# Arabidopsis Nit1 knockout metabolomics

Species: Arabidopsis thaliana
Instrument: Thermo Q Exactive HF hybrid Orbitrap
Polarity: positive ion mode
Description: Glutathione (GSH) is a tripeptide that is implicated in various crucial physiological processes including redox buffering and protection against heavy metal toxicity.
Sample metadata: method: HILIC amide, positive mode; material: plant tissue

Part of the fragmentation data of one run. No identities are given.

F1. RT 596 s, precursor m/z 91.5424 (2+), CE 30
165.010 999 | 123.435 957 | 131.732 912 | 70.646 897 | 175.217 893 | 83.407 885 | 141.573 868 | 164.065 856 | 111.688 834 | 56.384 788

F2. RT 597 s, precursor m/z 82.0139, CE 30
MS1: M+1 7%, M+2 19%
71.029 999 | 80.034 282 | 62.024 70

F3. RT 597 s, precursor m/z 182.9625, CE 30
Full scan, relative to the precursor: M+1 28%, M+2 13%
162.994 999 | 134.999 465 | 153.009 320 | 172.978 163 | 116.988 80 | 144.983 78

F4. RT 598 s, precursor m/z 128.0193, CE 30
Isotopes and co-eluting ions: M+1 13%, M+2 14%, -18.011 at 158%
117.246 999 | 104.200 981 | 77.363 976 | 51.343 675

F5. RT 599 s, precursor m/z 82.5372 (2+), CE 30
71.029 999 | 80.034 280 | 71.530 110 | 100.024 88

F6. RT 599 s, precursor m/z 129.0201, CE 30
112.112 999 | 84.081 288 | 58.065 140 | 72.081 70

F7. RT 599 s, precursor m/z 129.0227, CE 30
112.112 999 | 84.081 256 | 58.065 132 | 72.081 68

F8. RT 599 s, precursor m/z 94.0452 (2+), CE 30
71.029 999 | 80.034 252 | 71.530 40 | 62.024 36

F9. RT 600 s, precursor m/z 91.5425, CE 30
57.147 999 | 52.737 944 | 67.803 836 | 71.581 787

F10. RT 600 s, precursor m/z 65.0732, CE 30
55.055 999 | 58.065 660 | 51.619 629 | 56.050 620

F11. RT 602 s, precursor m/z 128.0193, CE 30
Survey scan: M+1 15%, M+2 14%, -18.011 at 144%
110.096 999

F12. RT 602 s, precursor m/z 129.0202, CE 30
112.112 999 | 84.081 274 | 58.065 152 | 72.081 57

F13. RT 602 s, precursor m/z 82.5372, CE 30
71.029 999 | 80.034 262 | 56.050 108 | 55.055 100

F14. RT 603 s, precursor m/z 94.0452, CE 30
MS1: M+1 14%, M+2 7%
71.029 999 | 80.034 286 | 61.936 56

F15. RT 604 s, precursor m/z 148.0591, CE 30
73.084 999 | 114.119 316 | 74.088 288 | 148.059 218 | 72.081 176 | 103.038 167 | 109.052 149 | 106.941 148

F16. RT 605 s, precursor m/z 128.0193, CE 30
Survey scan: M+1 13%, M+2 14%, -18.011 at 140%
82.065 999 | 86.060 346

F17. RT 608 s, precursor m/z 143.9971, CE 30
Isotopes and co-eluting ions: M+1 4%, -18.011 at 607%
84.960 999 | 128.104 245 | 63.364 239

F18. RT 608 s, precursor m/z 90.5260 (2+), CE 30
56.965 999 | 67.510 207 | 79.018 179 | 58.505 135 | 76.515 126 | 103.771 104 | 66.352 97 | 83.444 97 | 117.525 96 | 85.521 96

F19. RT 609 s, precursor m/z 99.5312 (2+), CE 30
58.029 999 | 69.034 488 | 82.065 117

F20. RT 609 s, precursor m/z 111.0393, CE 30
106.004 999 | 101.025 874 | 68.050 693 | 87.994 538 | 70.065 523 | 69.983 492 | 98.031 491

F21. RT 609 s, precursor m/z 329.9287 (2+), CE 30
250.939 999 | 232.929 961 | 251.943 222 | 233.933 176 | 214.918 167 | 204.934 167 | 84.960 58 | 226.458 56 | 234.019 51 | 158.929 51 | 80.122 42 | 209.633 42 | 130.769 41 | 635.229 40

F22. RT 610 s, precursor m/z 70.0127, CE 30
56.965 999 | 67.510 371 | 58.505 82

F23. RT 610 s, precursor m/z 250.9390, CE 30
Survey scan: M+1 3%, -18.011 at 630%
213.086 999 | 232.929 724 | 213.110 645 | 250.939 531

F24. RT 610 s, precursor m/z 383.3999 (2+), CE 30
232.929 999 | 250.941 747 | 401.236 516 | 118.918 499 | 373.943 497 | 90.349 495 | 99.595 492 | 526.699 470 | 552.868 448 | 143.254 437 | 74.942 431 | 88.228 403 | 97.471 375

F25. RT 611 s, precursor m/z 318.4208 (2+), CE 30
224.940 999 | 206.929 979 | 232.928 241 | 188.918 233 | 336.886 229 | 213.917 199 | 250.939 193 | 354.898 180 | 213.893 92 | 160.923 70 | 242.949 68 | 178.934 52 | 204.933 52 | 170.296 48

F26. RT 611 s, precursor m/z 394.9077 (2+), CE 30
232.928 999 | 250.938 611 | 366.862 143 | 384.874 137 | 380.899 106 | 362.887 85 | 547.642 79 | 116.080 79 | 84.960 77 | 463.801 76 | 214.918 73 | 389.848 68 | 136.768 63 | 56.534 61

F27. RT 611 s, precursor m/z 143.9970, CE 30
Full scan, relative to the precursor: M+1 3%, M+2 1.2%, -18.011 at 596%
84.960 999 | 142.095 833 | 59.977 827 | 95.069 743

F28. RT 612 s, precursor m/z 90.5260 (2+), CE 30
56.965 999 | 67.510 360 | 88.023 175 | 76.515 160 | 51.172 159 | 88.309 155 | 78.783 146

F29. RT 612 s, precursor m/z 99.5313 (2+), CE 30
58.029 999 | 69.034 546 | 82.065 118

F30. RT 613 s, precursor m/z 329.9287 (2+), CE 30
250.939 999 | 232.928 923 | 204.934 158 | 233.933 134 | 214.919 109 | 251.943 102 | 84.960 99 | 176.939 52 | 222.945 50 | 250.967 49 | 219.724 43 | 232.953 37 | 186.922 36
